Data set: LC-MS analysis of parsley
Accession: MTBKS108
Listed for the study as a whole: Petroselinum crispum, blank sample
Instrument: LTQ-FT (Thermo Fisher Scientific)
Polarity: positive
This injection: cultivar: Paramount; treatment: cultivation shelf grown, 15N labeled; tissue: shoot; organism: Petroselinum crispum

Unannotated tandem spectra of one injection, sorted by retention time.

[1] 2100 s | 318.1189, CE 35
139.034 100
164.856 4
199.197 1
201.093 2
204.128 1
211.271 1
217.050 2
226.064 1
229.736 2
242.051 2
246.015 3
251.215 3
255.167 6
258.067 3
271.265 2
272.037 4
273.314 2
275.885 2
277.021 10
300.291 62
300.987 47
303.239 2
309.300 2

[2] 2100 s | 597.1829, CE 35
272.054 1
331.159 1
363.413 1
405.135 2
421.096 2
423.238 1
435.199 3
441.050 3
459.139 86
465.072 2
477.107 12
483.213 6
491.368 2
493.219 1
507.090 1
513.120 4
525.156 40
543.204 18
561.190 100
578.443 9
579.163 33

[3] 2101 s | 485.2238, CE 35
146.898 3
190.951 3
215.022 2
255.318 1
275.044 3
289.342 2
299.333 3
305.090 2
309.036 3
320.996 3
323.243 2
327.298 1
328.323 2
335.186 30
339.024 9
353.175 6
355.438 2
363.035 1
369.156 2
383.202 1
395.440 2
401.307 6
411.099 1
419.836 1
435.744 1
449.209 3
467.269 100
472.033 4

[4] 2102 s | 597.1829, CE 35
335.238 2
339.126 2
363.184 2
417.293 1
423.401 2
429.171 3
435.033 3
441.158 4
447.289 2
459.127 92
464.950 3
477.157 21
483.262 9
491.349 2
507.324 2
513.164 9
525.205 55
543.199 22
551.354 1
561.184 100
578.391 7
579.074 37

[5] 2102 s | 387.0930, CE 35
139.122 8
177.090 2
179.015 2
188.940 2
193.092 3
199.132 2
215.078 3
225.100 12
229.104 2
234.269 3
249.018 2
255.043 2
270.962 2
283.191 2
296.939 2
301.183 4
312.176 2
313.233 3
321.302 4
323.248 4
325.368 2
327.237 2
332.892 6
340.396 7
341.127 12
343.253 100
351.176 13
354.992 32
357.271 4
359.430 2
364.706 2
368.144 6
369.095 63
372.310 7
377.172 2
379.281 2

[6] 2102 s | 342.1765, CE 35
116.917 8
127.165 1
135.109 4
136.974 2
149.096 13
153.187 1
154.075 1
162.928 55
172.023 1
179.026 2
180.077 4
190.130 2
254.177 2
279.152 1
297.227 7
299.010 1
300.716 2
305.173 2
314.374 19
324.105 51
324.917 100
333.036 6

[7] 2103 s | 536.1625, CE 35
233.854 6
238.213 4
249.249 9
290.139 5
319.663 10
321.222 13
323.274 4
329.033 4
330.156 10
345.084 17
350.925 5
352.226 4
359.955 6
363.074 40
373.260 5
373.888 11
381.112 12
384.099 5
387.008 100
392.319 9
402.376 6
410.384 6
420.108 5
448.109 4
466.022 4
472.375 5
490.069 5
499.933 10
503.888 10
515.652 7
516.977 4
518.080 40
527.248 5

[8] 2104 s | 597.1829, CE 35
381.314 1
410.970 1
417.142 1
429.240 2
435.302 2
441.190 5
447.227 4
459.112 97
477.191 16
483.162 8
507.104 4
513.098 6
525.201 51
543.178 20
561.213 100
578.171 5
579.023 35
588.411 1

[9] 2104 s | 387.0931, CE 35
123.120 1
127.131 1
139.004 10
177.143 1
192.961 6
194.182 2
205.206 1
207.207 4
211.165 2
223.216 2
224.109 1
225.098 2
227.055 1
230.905 2
245.071 3
254.894 2
294.903 3
297.085 7
301.177 6
313.023 1
315.833 1
324.221 2
325.136 1
327.165 4
330.230 1
333.320 2
341.162 11
343.196 100
351.097 16
355.054 14
356.212 1
363.449 2
369.255 59

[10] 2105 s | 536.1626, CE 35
225.878 11
231.032 7
249.056 21
304.096 10
330.268 25
343.083 14
344.709 27
363.361 13
369.100 22
373.165 9
374.286 16
386.946 100
404.194 16
412.487 18
445.774 10
482.340 6
498.154 21
499.497 15
517.222 71
518.393 75
520.819 32
526.950 9

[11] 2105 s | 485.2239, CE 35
144.911 9
147.929 5
215.145 10
262.973 5
264.092 4
301.155 5
305.338 8
308.170 6
309.243 4
317.919 4
320.991 12
321.919 5
324.332 4
330.303 5
334.873 5
336.213 14
337.885 4
338.771 5
354.148 7
369.040 6
402.232 21
404.902 8
407.028 5
438.330 5
442.233 7
456.050 32
467.427 59
468.359 100
469.796 6
472.444 6
474.119 4

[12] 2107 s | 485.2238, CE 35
215.124 10
263.116 6
273.820 3
276.137 4
302.014 4
307.867 3
317.997 6
322.071 5
323.319 2
323.973 7
327.353 5
335.415 22
336.285 41
338.834 4
354.331 6
357.380 3
359.418 3
369.192 2
402.238 14
416.687 8
432.116 7
449.356 3
450.433 4
455.856 3
467.223 22
468.288 100
472.372 5
473.953 4
474.881 3

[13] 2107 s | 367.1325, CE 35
133.027 2
135.056 2
197.922 2
233.143 14
235.223 5
237.138 39
241.042 2
248.802 2
258.960 2
269.047 2
271.084 3
280.962 2
303.281 2
317.881 2
319.313 2
321.134 6
323.327 4
331.358 28
339.373 1
346.157 6
349.182 100
352.180 2
353.707 2
357.893 3
360.166 3

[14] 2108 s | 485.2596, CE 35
146.935 18
171.076 1
191.192 5
263.278 4
275.014 2
293.348 2
305.014 3
308.948 9
315.334 3
317.255 2
320.882 21
322.153 2
323.198 3
334.233 3
335.211 27
336.232 4
338.831 17
352.940 18
357.379 2
401.483 6
412.314 2
424.315 2
431.136 6
440.960 4
449.275 12
467.342 100

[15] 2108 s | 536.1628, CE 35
196.928 6
205.264 5
248.910 4
263.828 4
273.027 7
288.008 8
297.232 13
345.218 6
350.993 8
353.091 10
363.203 7
368.269 6
369.372 4
373.111 5
381.153 18
386.939 100
419.659 4
423.873 11
455.247 12
463.292 8
466.145 8
477.291 9
479.254 12
490.874 11
491.587 5
518.123 19
527.050 7

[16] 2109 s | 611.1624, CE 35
287.188 26
431.274 2
449.160 100
473.149 9
491.250 3
515.138 2
527.220 2
539.138 2
545.140 6
557.226 3
575.172 8
592.145 2
593.258 37

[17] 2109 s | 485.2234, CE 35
143.146 2
148.027 5
215.041 2
296.044 3
305.045 3
305.953 8
321.712 2
322.943 6
323.986 4
329.960 3
335.218 10
336.175 25
337.219 3
340.303 7
351.286 3
368.120 3
378.048 3
398.371 4
402.169 3
420.993 3
431.286 2
432.209 5
437.953 2
439.989 3
442.230 3
450.019 8
450.695 2
454.906 3
456.134 7
457.189 2
468.355 100
469.174 4

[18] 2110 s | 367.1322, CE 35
141.082 3
203.197 2
223.006 3
226.996 3
233.171 14
234.995 2
237.166 29
259.998 3
275.270 2
288.200 3
306.161 3
316.160 3
321.126 2
323.957 4
325.663 3
330.173 3
331.290 49
346.063 3
349.235 100
358.285 6

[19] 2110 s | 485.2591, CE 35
146.940 20
158.912 1
163.013 5
191.207 1
203.139 1
227.207 2
303.003 5
305.090 10
307.255 2
308.888 19
318.917 1
321.204 10
323.186 4
335.289 43
337.406 2
338.936 26
353.138 5
385.882 1
387.420 1
395.381 2
401.416 5
421.418 2
431.193 5
441.277 2
444.503 2
449.309 6
465.359 1
467.300 100
469.893 3
474.073 2
477.032 1

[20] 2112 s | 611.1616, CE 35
287.122 29
431.204 1
449.136 100
473.261 6
491.166 2
527.200 2
539.318 1
545.211 2
575.287 6
593.213 21

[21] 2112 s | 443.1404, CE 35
345.166 2
363.090 3
383.233 1
399.279 4
413.239 1
425.217 100

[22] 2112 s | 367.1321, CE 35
132.970 2
142.103 1
158.943 1
169.198 2
193.088 2
205.229 3
217.223 3
232.219 1
233.175 11
237.098 45
281.320 2
294.259 2
295.234 4
303.041 2
312.242 5
312.988 3
319.114 2
319.816 4
321.282 3
331.354 22
338.363 1
348.341 10
349.295 100
353.804 8

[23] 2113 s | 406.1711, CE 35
150.036 7
151.852 1
202.941 2
215.020 1
218.006 2
236.200 3
240.952 9
242.051 1
252.204 2
259.016 41
262.851 2
274.320 5
294.294 13
295.041 71
298.912 2
301.927 2
316.026 4
328.208 1
335.100 7
344.364 1
349.107 2
353.256 2
356.368 2
360.105 5
362.286 100
364.837 3
369.358 6
370.241 7
372.423 7
379.063 2
382.905 1
387.203 22
388.273 25
388.916 3
393.959 6
397.776 2

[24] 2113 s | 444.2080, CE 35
183.058 1
238.904 2
283.004 1
320.890 5
338.957 14
341.107 1
346.208 2
349.207 1
364.290 1
377.686 3
399.147 2
426.250 100
435.351 2

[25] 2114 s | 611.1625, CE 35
287.055 25
431.266 1
449.104 100
473.239 3
491.268 1
545.223 1
557.248 1
575.280 3
593.184 13

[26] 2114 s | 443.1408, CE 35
310.953 1
345.292 2
363.336 2
399.334 4
425.193 100

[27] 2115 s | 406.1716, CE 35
114.851 3
126.915 3
131.006 2
150.071 8
160.997 2
189.235 1
191.095 3
223.159 4
240.818 2
243.237 2
253.214 2
258.886 68
262.955 2
274.205 3
276.782 7
287.284 2
295.005 100
298.965 7
301.328 2
302.189 4
303.201 7
340.924 3
343.247 3
347.264 3
352.974 2
359.121 2
361.278 20
362.256 99
369.456 4
375.030 3
387.260 22
388.270 25
389.106 4
390.205 3
391.209 4
397.247 7

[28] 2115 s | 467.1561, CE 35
178.957 6
269.157 7
276.181 6
277.325 4
287.184 10
305.317 30
309.679 6
347.170 8
377.330 8
401.362 20
402.123 8
421.495 5
431.395 13
440.688 5
444.181 15
448.426 6
449.370 100
458.348 18

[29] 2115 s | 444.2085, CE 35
320.884 4
324.306 1
338.880 9
362.937 1
364.197 4
378.056 2
388.854 2
400.231 2
424.959 1
426.287 100
427.120 2

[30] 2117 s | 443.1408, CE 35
345.207 2
363.202 3
399.271 4
425.266 100

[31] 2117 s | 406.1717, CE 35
145.151 2
153.147 3
199.090 3
203.140 1
207.259 2
226.154 1
226.951 2
241.022 4
244.156 2
258.843 27
266.121 2
271.224 3
274.029 3
276.169 2
286.154 2
294.034 6
294.977 50
303.286 4
308.082 4
324.335 1
325.194 4
328.223 2
335.210 9
336.211 2
340.803 3
349.049 2
360.397 7
361.323 24
362.210 100
365.218 3
369.315 4
370.690 7
387.428 12
388.358 28
389.315 6
396.674 3

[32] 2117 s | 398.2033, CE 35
143.006 11
157.099 11
163.146 17
191.211 56
201.124 26
206.908 16
248.195 25
249.302 26
259.224 15
266.112 14
295.162 69
309.120 18
318.348 12
338.012 14
350.315 28
352.149 49
366.828 17
367.803 26
380.121 98
380.949 100
381.773 26
388.897 46
389.803 12

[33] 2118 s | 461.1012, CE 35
313.175 2
331.004 1
363.223 4
417.150 2
443.198 100

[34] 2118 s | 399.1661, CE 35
123.134 2
130.937 18
132.858 2
148.887 2
163.006 88
172.814 5
184.009 1
201.102 7
205.044 2
215.115 3
219.019 20
221.060 3
237.108 100
243.094 2
254.829 1
278.952 1
281.271 4
295.001 4
314.034 2
332.325 3
335.181 3
338.298 2
340.184 3
343.371 2
351.302 9
353.306 3
355.051 4
362.810 5
367.088 6
370.208 1
371.117 3
381.184 69

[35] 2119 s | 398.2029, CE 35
144.999 13
173.129 15
215.219 7
217.208 9
229.221 8
233.126 9
235.081 7
269.331 14
271.247 45
273.979 8
283.068 7
294.951 100
311.224 8
317.727 14
323.223 13
324.396 12
331.671 10
338.991 23
354.980 20
362.279 12
379.414 13
381.279 14
388.775 11
389.473 9

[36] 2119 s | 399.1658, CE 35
130.960 24
150.974 2
156.973 2
163.014 68
172.968 2
200.979 14
205.043 4
219.152 11
237.040 100
254.981 2
261.118 1
267.308 2
278.959 2
294.995 2
296.128 3
305.196 8
321.005 1
325.272 1
327.347 1
329.210 2
333.089 1
333.721 1
353.163 4
362.988 6
381.354 56
389.423 1
390.219 3

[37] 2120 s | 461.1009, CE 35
313.251 2
331.126 2
363.319 3
417.271 2
443.142 100

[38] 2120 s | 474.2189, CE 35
274.324 7
294.230 7
301.152 20
308.242 11
311.296 23
339.035 20
358.398 10
370.375 9
371.290 12
429.355 7
430.329 48
455.457 54
456.327 100
457.032 10

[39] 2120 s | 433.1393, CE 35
146.914 1
155.029 5
189.179 4
207.108 10
271.022 41
287.203 5
300.308 11
301.142 100
303.171 1
351.115 2
369.305 2
387.297 2
389.285 2
414.108 1
415.312 7

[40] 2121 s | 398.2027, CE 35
189.089 10
215.029 10
216.845 16
218.051 11
219.220 18
226.874 10
243.186 8
258.805 41
263.066 9
274.003 10
278.025 7
294.103 8
294.970 100
312.140 7
323.034 6
335.021 7
340.253 8
345.098 18
352.250 28
357.407 11
362.181 10
368.095 14
379.093 14
380.289 36
381.085 39
388.929 10
